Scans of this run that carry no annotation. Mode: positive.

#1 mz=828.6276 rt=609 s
(200.974) 10
(212.977) 7
(225.050) 9
(226.951) 100
(232.904) 10
(242.924) 12
(256.959) 8
(267.921) 10
(284.923) 11
(294.940) 13
(362.922) 11
(362.970) 10
(421.127) 8
(424.897) 11
(430.916) 8
(471.852) 8
(490.889) 8
(751.909) 8

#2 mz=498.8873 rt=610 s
(225.053) 12
(226.952) 100
(226.982) 9
(239.150) 4
(248.956) 5
(252.965) 4
(283.173) 15
(284.186) 5
(293.034) 10
(294.941) 7
(328.227) 5
(360.841) 4
(361.025) 13
(361.936) 5
(362.917) 8
(362.935) 7
(430.852) 6
(431.919) 4

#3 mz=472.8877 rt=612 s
(200.951) 100
(208.878) 17
(225.053) 7
(225.090) 7
(240.083) 7
(268.903) 21
(280.899) 8
(288.919) 11
(293.042) 16
(293.134) 7
(294.920) 23
(306.905) 11
(337.059) 8
(349.865) 8
(352.964) 11
(381.797) 7
(401.147) 7
(404.928) 9

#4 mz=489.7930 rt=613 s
(216.922) 38
(216.966) 36
(226.951) 100
(236.929) 39
(256.233) 35
(262.981) 34
(270.947) 33
(273.933) 33
(284.955) 51
(288.930) 98
(394.998) 47
(414.872) 35
(419.343) 40
(422.994) 51
(433.931) 35
(471.791) 47
(478.856) 54
(486.394) 38

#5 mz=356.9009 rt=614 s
(214.937) 15
(220.935) 100
(220.961) 13
(225.060) 27
(235.212) 15
(236.244) 13
(262.009) 16
(275.209) 13
(281.181) 17
(288.923) 46
(290.957) 13
(312.957) 12
(327.929) 13
(338.345) 20
(339.344) 20
(340.354) 16
(342.128) 14
(355.283) 13

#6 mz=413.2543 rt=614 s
(194.935) 27
(197.891) 33
(206.946) 42
(219.952) 29
(225.054) 86
(226.947) 100
(226.954) 97
(232.906) 27
(249.072) 27
(260.927) 28
(280.896) 29
(293.826) 32
(294.953) 27
(300.893) 39
(301.141) 74
(317.946) 27
(341.924) 36
(365.055) 29

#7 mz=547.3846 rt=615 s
(208.880) 6
(225.053) 6
(226.952) 32
(244.903) 6
(258.953) 8
(272.945) 8
(305.139) 100
(305.183) 6
(306.142) 19
(318.785) 10
(323.151) 27
(336.803) 9
(376.883) 6
(381.816) 6
(471.784) 7
(478.866) 6
(489.803) 9
(522.058) 9

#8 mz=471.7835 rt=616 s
(200.953) 100
(208.883) 24
(220.935) 24
(226.951) 36
(226.962) 23
(250.892) 19
(251.862) 18
(268.939) 18
(288.925) 19
(290.683) 14
(294.927) 13
(330.242) 14
(336.925) 33
(387.984) 14
(413.266) 17
(418.875) 18
(469.328) 21
(470.158) 15

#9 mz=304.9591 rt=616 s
(199.177) 24
(207.191) 22
(219.934) 21
(221.157) 21
(234.110) 23
(242.990) 21
(245.109) 40
(245.122) 100
(247.124) 25
(248.075) 25
(250.928) 30
(252.935) 23
(273.055) 24
(275.151) 25
(285.017) 36
(287.035) 26
(303.146) 21
(303.191) 21

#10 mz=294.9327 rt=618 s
(203.073) 29
(203.104) 11
(204.945) 12
(207.061) 11
(214.143) 14
(217.180) 19
(219.050) 15
(225.051) 41
(226.060) 15
(226.951) 100
(228.974) 13
(231.073) 11
(245.224) 11
(249.116) 11
(250.221) 13
(254.870) 12
(264.112) 11
(293.220) 13

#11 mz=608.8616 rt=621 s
(200.950) 39
(203.916) 9
(216.930) 9
(225.052) 15
(226.952) 100
(226.979) 14
(244.905) 11
(267.916) 15
(272.945) 9
(281.905) 10
(296.999) 9
(302.210) 13
(336.925) 36
(361.035) 11
(362.919) 12
(362.943) 9
(404.915) 33
(472.894) 24

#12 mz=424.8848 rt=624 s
(203.068) 10
(214.928) 4
(220.941) 19
(226.953) 9
(239.151) 40
(240.149) 4
(245.117) 100
(246.120) 15
(256.137) 4
(287.972) 6
(288.920) 21
(290.988) 4
(331.922) 7
(335.871) 4
(357.153) 12
(379.811) 4
(422.703) 5
(423.368) 6

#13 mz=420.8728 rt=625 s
(201.135) 18
(214.986) 18
(216.917) 84
(216.950) 22
(220.939) 20
(226.954) 100
(245.119) 20
(269.193) 19
(287.163) 18
(294.942) 20
(323.962) 52
(336.803) 20
(355.014) 26
(360.914) 19
(362.918) 23
(373.874) 19
(414.676) 19
(419.302) 19

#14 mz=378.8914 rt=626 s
(195.120) 100
(208.882) 45
(214.987) 17
(219.065) 12
(219.867) 24
(224.897) 12
(225.065) 17
(226.892) 31
(240.878) 12
(245.001) 15
(250.909) 12
(254.899) 26
(278.939) 14
(295.929) 33
(296.935) 79
(337.969) 21
(337.985) 27
(363.308) 12

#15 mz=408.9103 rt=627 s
(195.123) 100
(195.149) 8
(204.952) 13
(219.868) 8
(225.054) 19
(226.060) 13
(226.951) 15
(239.146) 16
(251.156) 8
(272.947) 43
(288.923) 10
(294.167) 8
(311.041) 16
(332.985) 8
(347.946) 9
(358.041) 8
(379.017) 16
(407.235) 10

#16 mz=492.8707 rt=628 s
(198.096) 12
(198.957) 15
(202.962) 12
(220.961) 11
(225.053) 16
(226.953) 45
(237.073) 11
(288.921) 100
(288.946) 25
(294.933) 14
(333.927) 11
(334.871) 12
(356.935) 13
(361.030) 14
(422.998) 17
(447.993) 17
(466.007) 11
(491.361) 13

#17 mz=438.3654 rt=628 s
(221.134) 7
(226.951) 19
(232.905) 31
(232.915) 15
(233.036) 13
(239.150) 100
(240.151) 20
(271.010) 8
(300.894) 38
(300.943) 12
(301.214) 12
(304.881) 12
(304.895) 10
(304.969) 11
(310.975) 8
(371.168) 9
(387.987) 8
(423.434) 8

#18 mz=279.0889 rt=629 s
(194.997) 31
(197.928) 16
(197.949) 19
(201.046) 100
(201.072) 32
(202.051) 39
(202.999) 16
(203.076) 15
(204.015) 17
(215.204) 18
(218.119) 16
(219.058) 66
(220.060) 31
(220.930) 21
(226.899) 18
(236.037) 17
(250.179) 28
(259.049) 16

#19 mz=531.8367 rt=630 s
(198.959) 28
(200.950) 33
(225.052) 30
(226.953) 100
(226.974) 26
(226.984) 24
(309.023) 27
(312.798) 27
(325.810) 24
(329.218) 68
(330.818) 28
(336.805) 44
(340.858) 26
(418.964) 31
(453.778) 31
(471.799) 46
(489.806) 91
(498.885) 28

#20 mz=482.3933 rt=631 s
(194.949) 8
(195.122) 9
(220.975) 6
(226.058) 8
(226.894) 8
(226.953) 32
(234.921) 7
(278.894) 10
(283.174) 100
(300.919) 10
(308.806) 11
(316.803) 8
(351.194) 6
(367.063) 11
(380.847) 7
(384.926) 7
(386.980) 6
(387.989) 9

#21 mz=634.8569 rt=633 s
(225.053) 9
(226.955) 100
(268.913) 9
(294.942) 14
(336.803) 7
(338.972) 9
(362.932) 43
(366.988) 8
(422.847) 10
(426.795) 9
(429.018) 8
(430.847) 10
(430.917) 33
(430.933) 18
(448.912) 8
(457.883) 8
(486.914) 9
(566.885) 11

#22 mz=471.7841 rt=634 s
(200.952) 100
(203.076) 9
(225.058) 19
(226.951) 13
(249.205) 9
(268.905) 15
(280.888) 9
(283.176) 14
(292.932) 11
(294.921) 26
(309.832) 9
(335.031) 11
(360.338) 10
(413.268) 12
(441.454) 9
(463.846) 10
(469.327) 21
(471.785) 12

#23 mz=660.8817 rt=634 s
(200.954) 33
(225.052) 16
(226.950) 100
(242.928) 18
(246.939) 11
(294.936) 18
(310.957) 14
(322.956) 10
(326.920) 11
(328.947) 10
(336.953) 13
(361.037) 12
(362.920) 12
(404.908) 13
(430.918) 12
(439.198) 14
(495.268) 12
(592.928) 12

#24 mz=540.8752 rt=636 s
(200.954) 62
(216.924) 14
(225.052) 25
(226.950) 78
(242.928) 10
(267.096) 16
(267.923) 11
(268.902) 11
(270.978) 23
(305.964) 9
(316.861) 9
(327.197) 48
(330.846) 12
(336.931) 100
(362.925) 11
(404.900) 16
(404.917) 12
(408.918) 11

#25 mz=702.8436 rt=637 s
(198.952) 8
(200.958) 10
(218.922) 8
(222.880) 8
(225.050) 10
(226.951) 100
(227.951) 9
(294.940) 7
(362.928) 14
(374.913) 7
(430.916) 37
(458.844) 8
(480.234) 8
(482.909) 8
(498.897) 17
(566.906) 8
(567.158) 7
(567.872) 7

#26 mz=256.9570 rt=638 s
(197.037) 59
(197.065) 41
(201.020) 35
(204.183) 100
(205.101) 51
(205.195) 73
(206.042) 73
(209.126) 51
(219.936) 92
(223.167) 68
(225.046) 70
(226.811) 41
(227.030) 62
(238.213) 81
(241.154) 68

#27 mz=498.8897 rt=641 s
(207.872) 5
(225.051) 11
(226.953) 100
(226.978) 11
(226.991) 4
(227.951) 6
(283.175) 16
(288.934) 5
(292.957) 5
(294.942) 6
(318.971) 4
(361.031) 9
(362.026) 5
(362.928) 9
(362.934) 8
(471.788) 4
(494.867) 4
(497.339) 4

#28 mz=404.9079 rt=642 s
(195.121) 46
(200.953) 100
(210.156) 18
(222.936) 21
(225.042) 20
(225.079) 19
(250.979) 21
(260.003) 19
(267.093) 18
(272.243) 18
(277.946) 19
(279.147) 35
(318.968) 22
(347.195) 19
(348.857) 19
(353.942) 18
(357.042) 21
(360.321) 20

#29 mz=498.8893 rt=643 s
(225.046) 9
(225.055) 17
(225.885) 3
(226.052) 5
(226.953) 100
(226.982) 10
(227.948) 4
(232.952) 5
(283.180) 8
(294.937) 4
(314.280) 3
(361.029) 13
(362.932) 16
(363.030) 4
(382.897) 5
(387.991) 4
(391.297) 4
(456.209) 3

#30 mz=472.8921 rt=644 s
(197.889) 14
(200.954) 100
(200.975) 15
(225.072) 13
(226.952) 74
(254.894) 17
(268.905) 17
(268.935) 19
(281.939) 16
(285.187) 14
(294.918) 36
(300.894) 16
(336.922) 14
(384.941) 15
(388.874) 13
(390.878) 17
(426.790) 20
(471.248) 17
